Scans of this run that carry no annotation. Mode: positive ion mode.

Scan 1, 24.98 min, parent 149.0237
121.029, 999

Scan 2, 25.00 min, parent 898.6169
122.072, 456; 254.107, 491; 291.228, 614; 292.042, 902; 292.239, 491; 308.149, 386
318.934, 421; 345.234, 394; 383.205, 999; 413.259, 386; 446.322, 394; 447.239, 386
469.347, 368; 495.278, 421; 530.756, 500; 537.333, 377; 541.286, 482; 542.204, 526
559.517, 386; 629.396, 736; 882.596, 798; 883.593, 579

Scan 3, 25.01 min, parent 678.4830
119.045, 60; 270.020, 73; 291.232, 123; 297.168, 71; 305.171, 78; 335.216, 432
347.241, 210; 359.251, 58; 361.240, 63; 371.239, 95; 379.268, 74; 383.204, 771
384.214, 179; 399.176, 62; 508.332, 917; 509.321, 221; 660.484, 62; 661.454, 460
662.444, 275; 663.469, 95; 675.394, 61; 678.480, 999

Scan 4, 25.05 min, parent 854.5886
87.040, 112; 121.061, 210; 147.129, 114; 174.161, 114; 291.238, 123; 317.251, 137
328.201, 112; 336.246, 144; 347.255, 198; 383.203, 193; 442.290, 112; 493.207, 112
494.260, 130; 515.200, 116; 603.342, 137; 691.174, 119; 754.082, 126; 837.589, 114
838.553, 999; 839.571, 477; 840.537, 123; 854.584, 897

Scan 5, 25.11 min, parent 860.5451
109.122, 575; 110.028, 681; 307.335, 621; 328.158, 696; 332.125, 621; 335.208, 923
347.237, 833; 378.098, 848; 407.296, 923; 458.080, 636; 471.244, 651; 472.261, 590
492.234, 696; 507.334, 894; 515.315, 605; 516.340, 742; 546.203, 727; 587.381, 772
591.818, 605; 662.326, 590; 720.495, 605; 727.464, 999

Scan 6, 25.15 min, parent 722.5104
121.064, 12; 133.088, 10; 291.225, 38; 292.237, 21; 309.193, 21; 317.243, 18
319.179, 10; 335.266, 18; 345.191, 12; 347.250, 96; 423.306, 15; 511.345, 17
537.488, 22; 579.341, 42; 581.342, 11; 617.436, 19; 661.444, 21; 705.472, 274
706.481, 121; 707.483, 41; 720.408, 20; 722.504, 999

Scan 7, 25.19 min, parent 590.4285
121.062, 73; 133.089, 45; 291.238, 228; 292.219, 36; 317.248, 40; 318.265, 36
335.260, 131; 336.264, 37; 341.209, 45; 347.247, 42; 359.203, 43; 371.233, 41
373.282, 36; 386.229, 45; 447.259, 203; 485.350, 68; 529.390, 53; 573.399, 999
574.392, 353; 575.399, 99; 576.367, 49; 588.310, 107

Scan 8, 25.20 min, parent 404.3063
121.054, 66; 130.152, 48; 132.080, 79; 134.097, 64; 268.123, 70; 277.207, 54
288.080, 62; 317.164, 50; 327.071, 83; 328.144, 54; 329.236, 44; 341.243, 51
344.215, 70; 345.181, 54; 347.213, 60; 349.237, 67; 361.249, 75; 362.911, 79
385.258, 53; 402.247, 91; 402.393, 101; 404.309, 999

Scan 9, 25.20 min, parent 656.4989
174.127, 67; 270.018, 42; 273.203, 46; 291.212, 92; 319.182, 47; 324.175, 47
331.251, 117; 343.129, 56; 347.259, 162; 348.256, 57; 349.228, 92; 383.214, 46
387.268, 124; 388.300, 50; 399.256, 45; 415.254, 48; 432.291, 99; 483.340, 51
639.472, 358; 640.456, 103; 654.411, 151; 656.493, 999

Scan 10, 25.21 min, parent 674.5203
134.096, 33; 292.179, 36; 332.214, 61; 348.246, 31; 404.306, 999; 405.308, 309
406.313, 46; 661.453, 106

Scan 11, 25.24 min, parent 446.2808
94.061, 41; 106.063, 80; 132.047, 34; 291.149, 69; 301.130, 30; 317.141, 52
318.129, 28; 320.196, 96; 321.209, 38; 331.146, 262; 332.155, 179; 333.168, 26
347.176, 227; 348.194, 260; 349.191, 109; 364.190, 48; 387.268, 39; 430.284, 33
432.268, 55; 444.319, 35; 444.456, 28; 446.280, 999

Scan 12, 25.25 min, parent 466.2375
106.061, 578; 117.057, 256; 118.065, 457; 130.059, 239; 132.081, 937; 158.093, 248
159.099, 248; 174.139, 563; 289.134, 262; 322.194, 333; 329.253, 424; 331.210, 748
347.248, 250; 431.270, 253; 446.298, 259; 447.295, 610; 448.268, 498; 450.202, 362
453.222, 454; 463.396, 268; 464.247, 239; 464.416, 999

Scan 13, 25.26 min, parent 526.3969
107.085, 157; 109.094, 136; 133.078, 190; 271.225, 133; 327.203, 462; 331.217, 171
344.228, 133; 345.204, 141; 347.240, 162; 355.260, 509; 356.266, 227; 359.232, 123
363.313, 124; 371.234, 259; 401.286, 133; 471.347, 161; 496.740, 227; 509.369, 999
510.372, 177; 511.339, 134; 523.486, 192; 524.424, 219

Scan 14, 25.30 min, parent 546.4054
105.060, 56; 133.086, 92; 174.128, 54; 273.229, 87; 291.236, 300; 315.183, 109
317.173, 64; 333.187, 79; 334.200, 72; 335.252, 115; 336.253, 54; 345.235, 73
361.210, 55; 387.288, 92; 403.233, 761; 404.237, 82; 446.234, 52; 485.332, 66
529.375, 999; 530.365, 288; 531.357, 125; 544.363, 103

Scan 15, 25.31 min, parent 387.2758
95.061, 108; 257.203, 143; 276.324, 120; 287.221, 118; 288.125, 110; 300.180, 145
301.281, 126; 304.291, 130; 342.205, 343; 342.388, 118; 343.212, 161; 348.255, 137
351.292, 180; 355.211, 256; 357.202, 170; 368.395, 314; 369.313, 236; 370.186, 153
371.096, 114; 371.290, 881; 372.284, 221; 385.257, 999

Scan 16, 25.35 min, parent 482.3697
109.097, 999; 110.060, 333; 133.089, 301; 145.082, 380; 227.200, 777; 271.218, 472
273.136, 317; 280.175, 333; 283.175, 290; 291.217, 321; 307.221, 456; 317.168, 619
335.247, 349; 347.234, 293; 411.323, 408; 429.310, 472; 430.304, 301; 464.278, 373
465.337, 829; 466.330, 595; 480.263, 460; 480.446, 646

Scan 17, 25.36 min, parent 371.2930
95.082, 677; 104.055, 238; 105.064, 584; 107.083, 608; 130.063, 286; 268.269, 222
284.158, 225; 288.151, 213; 289.209, 286; 308.748, 286; 324.312, 213; 325.333, 201
330.181, 254; 335.295, 999; 336.297, 262; 337.319, 262; 338.317, 222; 346.221, 374
353.234, 947; 355.308, 314; 369.229, 217; 369.394, 628

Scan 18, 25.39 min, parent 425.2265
105.069, 50; 107.083, 64; 117.065, 34; 119.084, 37; 158.096, 62; 301.182, 41
315.187, 67; 316.187, 37; 331.214, 150; 332.206, 88; 339.275, 83; 340.274, 45
342.257, 75; 343.131, 44; 346.238, 106; 371.294, 999; 372.303, 239; 373.297, 59
383.231, 35; 388.260, 78; 423.316, 250; 425.226, 418

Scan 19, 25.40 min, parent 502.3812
118.070, 101; 271.153, 119; 291.240, 264; 303.147, 168; 315.184, 85; 317.145, 73
319.166, 115; 322.292, 74; 327.190, 83; 333.189, 195; 335.258, 86; 347.249, 87
351.141, 79; 354.229, 93; 357.231, 257; 359.204, 999; 360.216, 76; 394.186, 77
485.341, 829; 486.350, 277; 488.228, 74; 500.407, 128

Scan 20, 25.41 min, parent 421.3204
105.055, 110; 107.088, 102; 108.075, 84; 119.077, 98; 277.219, 131; 279.246, 95
323.253, 118; 333.217, 111; 341.251, 569; 342.254, 99; 357.223, 110; 359.261, 216
369.246, 291; 371.295, 546; 385.245, 138; 387.252, 999; 388.251, 264; 389.223, 81
401.264, 122; 403.254, 117; 419.265, 586; 419.401, 135

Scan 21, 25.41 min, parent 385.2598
107.077, 37; 118.059, 74; 257.198, 27; 284.221, 25; 286.153, 26; 289.036, 27
290.144, 23; 295.236, 27; 300.156, 33; 301.210, 24; 343.157, 28; 344.142, 33
347.256, 38; 356.224, 27; 367.326, 25; 369.250, 44; 371.248, 78; 372.244, 42
377.761, 36; 383.148, 40; 383.350, 43; 385.262, 999

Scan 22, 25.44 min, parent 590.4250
121.064, 65; 133.090, 52; 291.229, 287; 292.237, 74; 335.258, 143; 336.264, 42
355.218, 43; 359.200, 49; 371.252, 137; 373.262, 67; 387.282, 92; 401.255, 84
419.259, 73; 447.258, 502; 448.269, 67; 529.368, 68; 544.327, 96; 558.342, 58
573.398, 999; 574.391, 734; 575.385, 312; 590.417, 649

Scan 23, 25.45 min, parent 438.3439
104.046, 73; 109.103, 141; 174.127, 85; 227.195, 161; 265.178, 97; 266.189, 105
287.688, 71; 292.184, 88; 298.129, 79; 311.217, 83; 315.160, 114; 324.074, 87
343.174, 74; 345.200, 242; 347.244, 164; 355.224, 69; 361.216, 92; 364.298, 87
377.178, 68; 385.231, 193; 421.305, 156; 436.387, 999

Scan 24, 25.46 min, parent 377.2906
107.083, 340; 131.075, 193; 144.080, 215; 157.087, 156; 272.216, 294; 273.140, 178
287.162, 159; 291.176, 169; 292.699, 481; 293.197, 208; 319.240, 178; 323.194, 175
333.194, 165; 347.233, 245; 355.205, 165; 359.239, 322; 361.243, 178; 363.197, 169
364.682, 159; 369.230, 218; 375.114, 257; 375.246, 999

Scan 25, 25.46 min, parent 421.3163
105.077, 151; 107.080, 86; 121.102, 89; 130.060, 95; 295.235, 98; 296.229, 129
297.240, 85; 329.202, 97; 331.195, 120; 341.246, 271; 343.220, 164; 359.249, 263
366.307, 245; 367.322, 145; 369.231, 157; 371.271, 133; 373.262, 182; 387.252, 288
388.256, 114; 401.265, 151; 402.282, 152; 419.274, 999

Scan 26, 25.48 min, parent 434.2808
106.066, 50; 117.060, 22; 118.065, 151; 130.065, 22; 132.082, 169; 133.082, 20
144.084, 27; 145.090, 36; 174.133, 95; 175.135, 26; 309.196, 999; 310.200, 211

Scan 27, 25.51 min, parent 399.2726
98.095, 22; 105.066, 21; 109.105, 19; 118.061, 24; 270.220, 35; 271.220, 25
277.211, 87; 284.206, 75; 295.219, 62; 300.143, 47; 341.212, 19; 355.171, 106
356.188, 81; 365.301, 55; 371.210, 194; 372.216, 41; 384.224, 24; 385.226, 21
386.229, 28; 387.251, 23; 397.373, 24; 399.271, 999

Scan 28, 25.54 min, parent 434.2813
106.065, 32; 117.056, 27; 118.065, 230; 119.070, 23; 132.081, 211; 134.099, 23
144.082, 28; 145.090, 30; 159.106, 33; 174.131, 140; 309.198, 999; 310.200, 161

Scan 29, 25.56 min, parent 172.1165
87.017, 139; 91.054, 659; 93.055, 166; 100.069, 177; 102.958, 66; 103.045, 154
105.075, 154; 106.063, 520; 115.051, 999; 116.897, 35; 117.054, 552; 117.899, 54
118.066, 374; 130.070, 193; 132.016, 46; 132.101, 120; 133.057, 112; 143.070, 39
144.082, 621; 146.910, 39; 151.048, 147

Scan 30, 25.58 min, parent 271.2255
116.052, 171; 130.159, 999; 131.161, 104; 271.222, 133

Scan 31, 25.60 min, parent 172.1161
91.049, 612; 103.048, 310; 104.051, 405; 105.065, 560; 106.065, 775; 114.997, 164
115.062, 405; 116.060, 327; 117.066, 646; 118.060, 999; 129.054, 327; 130.062, 732
131.049, 276; 143.075, 500; 144.084, 732; 164.059, 336

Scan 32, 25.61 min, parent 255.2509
105.074, 26; 130.081, 24; 130.158, 999; 131.159, 115; 156.135, 28; 253.223, 40

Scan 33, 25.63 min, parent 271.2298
116.052, 354; 117.054, 30; 130.160, 999; 131.162, 318; 142.068, 40; 172.117, 130

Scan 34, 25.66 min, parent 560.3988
174.135, 45; 287.213, 725; 288.217, 261; 289.215, 136; 291.232, 56; 293.201, 175
329.203, 48; 347.242, 48; 355.220, 42; 356.227, 98; 371.246, 215; 372.258, 56
387.279, 773; 388.284, 224; 389.262, 999; 390.256, 231; 395.933, 45; 417.217, 81
423.316, 178; 544.362, 61; 546.359, 47; 560.395, 314

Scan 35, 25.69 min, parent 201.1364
91.059, 273; 102.040, 147; 104.057, 208; 105.067, 356; 106.083, 273; 107.076, 180
115.056, 963; 116.063, 255; 117.060, 647; 118.070, 313; 119.093, 190; 123.075, 158
129.079, 194; 130.064, 999; 131.074, 575; 132.080, 162; 133.049, 140; 143.073, 560
144.083, 424; 145.087, 216; 154.105, 180; 158.093, 550

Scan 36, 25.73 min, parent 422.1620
88.018, 397; 91.053, 99; 105.070, 481; 119.992, 332; 271.222, 109; 296.237, 133
302.105, 82; 318.092, 219; 333.182, 87; 343.177, 90; 369.304, 80; 387.246, 114
393.193, 99; 394.195, 104; 404.246, 92; 407.332, 76; 408.220, 514; 408.338, 119
409.214, 142; 419.275, 96; 420.294, 357; 422.157, 999

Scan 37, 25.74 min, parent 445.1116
102.041, 80; 115.054, 360; 117.070, 492; 118.067, 171; 129.040, 166; 130.044, 193
145.064, 999; 173.061, 149; 201.059, 373; 268.176, 78; 272.239, 82; 307.214, 110
347.246, 143; 355.205, 81; 371.165, 150; 387.280, 128; 388.272, 78; 399.235, 83
401.118, 80; 403.259, 83; 443.313, 106; 443.438, 168

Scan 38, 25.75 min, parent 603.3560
96.074, 51; 128.142, 114; 271.217, 49; 331.123, 42; 333.136, 75; 351.151, 163
353.146, 76; 354.154, 56; 374.167, 160; 376.169, 55; 432.223, 56; 442.223, 70
462.272, 76; 474.199, 136; 475.219, 39; 476.198, 53; 499.299, 427; 500.298, 130
569.365, 100; 571.376, 86; 601.329, 44; 603.350, 999

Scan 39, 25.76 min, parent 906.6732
269.200, 589; 271.184, 345; 279.688, 352; 291.219, 338; 300.095, 345; 313.257, 323
333.183, 345; 365.168, 374; 399.273, 323; 423.303, 999; 424.301, 345; 431.088, 352
465.365, 546; 467.114, 719; 493.071, 381; 532.354, 359; 596.306, 359; 638.329, 417
639.335, 446; 640.335, 877; 706.362, 446; 891.639, 410

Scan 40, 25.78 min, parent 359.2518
105.066, 23; 118.064, 23; 158.095, 54; 260.146, 33; 273.133, 36; 275.131, 40
287.144, 24; 288.133, 35; 289.141, 36; 290.144, 52; 299.165, 29; 301.153, 26
303.155, 42; 305.169, 160; 313.189, 34; 314.171, 29; 315.187, 26; 329.201, 197
330.191, 46; 344.227, 337; 345.225, 73; 359.248, 999

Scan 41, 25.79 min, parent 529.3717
89.037, 377; 93.074, 377; 121.104, 390; 291.230, 692; 293.716, 412; 303.173, 364
319.178, 999; 331.199, 355; 335.232, 438; 347.201, 534; 359.212, 526; 361.234, 732
371.214, 622; 385.240, 767; 390.214, 464; 401.258, 789; 403.237, 661; 422.157, 372
489.086, 657; 510.326, 372; 526.320, 942; 527.309, 929

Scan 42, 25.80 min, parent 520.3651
101.057, 174; 111.045, 255; 118.065, 370; 132.084, 323; 144.083, 112; 174.134, 419
245.138, 119; 270.069, 136; 288.084, 180; 299.223, 999; 300.230, 143; 311.124, 175
319.174, 155; 331.210, 128; 345.221, 108; 349.224, 173; 355.201, 120; 367.335, 114
373.180, 180; 425.333, 102; 485.314, 262; 518.350, 429

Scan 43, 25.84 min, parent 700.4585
127.038, 39; 267.265, 22; 325.118, 33; 335.211, 25; 341.305, 535; 342.311, 137
359.316, 999; 360.318, 259; 361.243, 21; 361.335, 21; 445.100, 25; 489.073, 45
508.325, 24

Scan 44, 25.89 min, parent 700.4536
95.083, 24; 109.027, 23; 109.098, 36; 127.037, 40; 163.057, 35; 267.270, 26
325.117, 44; 341.305, 553; 342.306, 146; 359.316, 999; 360.320, 283; 361.316, 36

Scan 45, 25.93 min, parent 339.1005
115.053, 64; 116.056, 49; 117.056, 63; 118.066, 34; 129.060, 31; 130.066, 210
131.070, 79; 143.072, 36; 144.085, 41; 156.083, 92; 157.090, 999; 158.096, 468
159.099, 29; 170.096, 20; 172.114, 308; 173.117, 52; 289.074, 38; 291.090, 21
305.114, 220; 306.112, 66; 339.097, 498

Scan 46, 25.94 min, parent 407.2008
103.053, 82; 105.053, 395; 106.064, 83; 117.064, 13; 158.100, 9; 303.139, 377
304.145, 62; 305.155, 16; 329.158, 46; 330.164, 22; 337.281, 21; 347.229, 13
384.685, 10; 388.283, 9; 405.217, 11; 407.201, 999

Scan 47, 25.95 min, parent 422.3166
88.017, 89; 91.051, 54; 105.062, 81; 106.063, 182; 117.061, 129; 118.065, 545
119.068, 77; 130.065, 123; 131.073, 109; 132.081, 999; 133.084, 52; 142.074, 53
144.079, 186; 145.089, 197; 146.093, 45; 158.097, 53; 159.109, 68; 174.131, 486
175.137, 44; 373.269, 58; 387.252, 74; 420.278, 414

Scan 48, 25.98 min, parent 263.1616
92.045, 16; 109.010, 107; 110.010, 13; 117.051, 12; 118.058, 12; 123.019, 8
124.021, 70; 125.023, 14; 136.023, 34; 150.027, 7; 151.032, 49; 163.039, 7
207.094, 9; 263.159, 999

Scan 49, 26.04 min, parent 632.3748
91.045, 21; 105.067, 63; 121.065, 80; 133.086, 53; 265.165, 21; 291.231, 171
292.236, 42; 299.185, 22; 309.187, 23; 327.208, 24; 335.260, 80; 336.259, 26
339.096, 22; 347.251, 25; 467.344, 20; 491.287, 211; 492.289, 54; 573.391, 42
617.424, 999; 618.430, 264; 632.372, 367

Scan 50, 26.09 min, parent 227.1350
91.046, 217; 93.054, 423; 94.065, 402; 100.110, 912; 102.885, 174; 105.031, 348
106.067, 749; 109.007, 315; 119.071, 999; 119.973, 489; 121.064, 358; 134.038, 174

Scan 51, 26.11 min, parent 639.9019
103.052, 80; 105.069, 999; 106.078, 91; 129.065, 69; 132.079, 61; 331.230, 241
347.247, 226; 353.196, 59; 361.225, 69; 372.260, 63; 387.280, 113; 430.913, 68
445.098, 96; 446.120, 73; 469.294, 58; 477.287, 67; 489.075, 59; 528.310, 74
626.341, 75; 637.325, 63; 637.445, 81; 638.388, 161

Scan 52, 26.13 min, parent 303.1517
111.048, 37; 116.053, 108; 117.057, 51; 118.068, 31; 119.069, 32; 130.116, 29
244.107, 38; 253.180, 35; 259.122, 161; 260.132, 145; 266.164, 51; 269.110, 45
272.152, 34; 273.145, 42; 275.143, 58; 285.150, 42; 287.135, 82; 288.123, 149
289.125, 38; 300.194, 39; 301.231, 35; 303.152, 999

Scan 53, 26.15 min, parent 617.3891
103.049, 57; 105.070, 999; 106.073, 74; 131.085, 45; 272.189, 31; 287.169, 31
329.193, 44; 330.206, 35; 347.248, 366; 348.255, 60; 361.245, 79; 363.243, 56
441.257, 33; 445.310, 49; 447.232, 30; 477.288, 48; 532.365, 175; 575.609, 39
591.364, 29; 608.377, 30; 614.484, 40; 615.434, 37

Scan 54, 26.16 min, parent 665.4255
146.066, 24; 304.158, 42; 305.167, 21; 319.182, 999; 320.181, 255; 321.191, 34
331.219, 31; 347.244, 66; 492.298, 136; 493.321, 30; 650.408, 27; 663.392, 49

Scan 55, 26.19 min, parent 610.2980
343.217, 52; 355.219, 149; 357.231, 89; 367.212, 79; 368.224, 49; 370.242, 64
371.249, 592; 372.260, 208; 373.244, 48; 379.132, 81; 385.263, 375; 386.270, 94
387.277, 222; 388.281, 53; 429.286, 403; 430.299, 172; 443.305, 999; 444.310, 346
445.306, 119; 552.252, 99; 608.387, 94; 610.305, 282

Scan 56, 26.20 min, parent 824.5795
105.067, 130; 115.074, 133; 133.082, 186; 305.246, 144; 317.692, 150; 322.029, 133
326.118, 136; 347.251, 483; 357.228, 136; 359.322, 136; 387.253, 144; 390.288, 189
423.306, 324; 446.133, 133; 489.072, 271; 544.347, 136; 553.467, 150; 560.549, 136
807.525, 348; 809.532, 262; 821.083, 150; 824.575, 999

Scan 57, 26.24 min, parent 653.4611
118.060, 115; 130.153, 84; 132.080, 418; 133.083, 130; 155.155, 74; 174.126, 999
307.218, 105; 316.110, 75; 331.214, 140; 347.253, 223; 348.253, 125; 355.242, 113
361.170, 82; 385.265, 79; 444.118, 178; 445.113, 554; 446.118, 155; 480.336, 87
573.481, 90; 596.342, 149; 651.439, 165; 653.453, 450

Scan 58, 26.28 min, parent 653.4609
117.067, 42; 118.064, 136; 132.080, 318; 133.082, 50; 174.129, 999; 175.130, 91
307.225, 38; 319.222, 41; 345.242, 61; 346.247, 45; 347.259, 70; 357.227, 39
377.216, 40; 445.104, 204; 446.107, 39; 480.338, 115; 481.354, 50; 487.327, 40
637.307, 35; 638.370, 42; 651.435, 84; 653.455, 323

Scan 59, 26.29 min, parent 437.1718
174.133, 21; 198.131, 27; 255.161, 25; 256.171, 438; 257.177, 56; 270.186, 999
271.191, 203; 331.129, 39; 339.093, 20; 379.135, 408; 380.130, 95; 381.133, 33
383.126, 23; 417.238, 23; 435.259, 28; 435.393, 22; 437.176, 101

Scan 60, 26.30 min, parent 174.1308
91.057, 261; 93.054, 320; 103.052, 313; 105.067, 333; 106.087, 183; 115.058, 268
116.065, 261; 117.054, 999; 118.062, 509; 128.058, 118; 130.061, 842; 130.157, 268
131.067, 457; 144.087, 327; 145.085, 392; 146.030, 46; 157.099, 294; 158.097, 353

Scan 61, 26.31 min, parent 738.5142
174.127, 71; 307.223, 20; 309.186, 20; 311.120, 19; 331.217, 17; 347.247, 718
348.251, 243; 349.268, 43; 359.235, 17; 371.260, 20; 387.282, 27; 423.303, 29
551.502, 88; 552.504, 21; 565.387, 146; 566.389, 88; 719.495, 91; 720.471, 45
735.368, 22; 736.521, 355; 736.825, 21; 738.511, 999

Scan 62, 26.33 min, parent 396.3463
118.069, 168; 130.061, 168; 131.066, 151; 148.968, 94; 172.982, 98; 257.171, 121
268.208, 174; 273.179, 100; 304.151, 96; 309.219, 125; 327.282, 100; 346.235, 182
354.310, 143; 361.303, 129; 366.303, 116; 367.186, 118; 371.176, 129; 373.220, 110
376.281, 98; 377.234, 108; 394.340, 410; 396.352, 999

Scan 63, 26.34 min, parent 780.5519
105.075, 25; 117.092, 59; 303.183, 39; 305.240, 57; 331.258, 32; 347.212, 40
353.216, 32; 358.256, 27; 371.249, 37; 389.300, 37; 423.312, 42; 451.329, 32
471.321, 29; 476.337, 29; 477.335, 27; 552.512, 28; 657.455, 30; 730.496, 34
763.515, 145; 764.523, 44; 765.489, 32; 780.549, 999

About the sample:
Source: Bacteria (unidentified marine isolate)
MS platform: micrOTOF-Q II
This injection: medium: A1 liquid medium; setting: cnidarian-associated; extract: ethyl acetate; material: bacterial culture extract; insecticidal activity class: C; method: C18 reverse phase, ESI positive, micrOTOF-Q II
Title: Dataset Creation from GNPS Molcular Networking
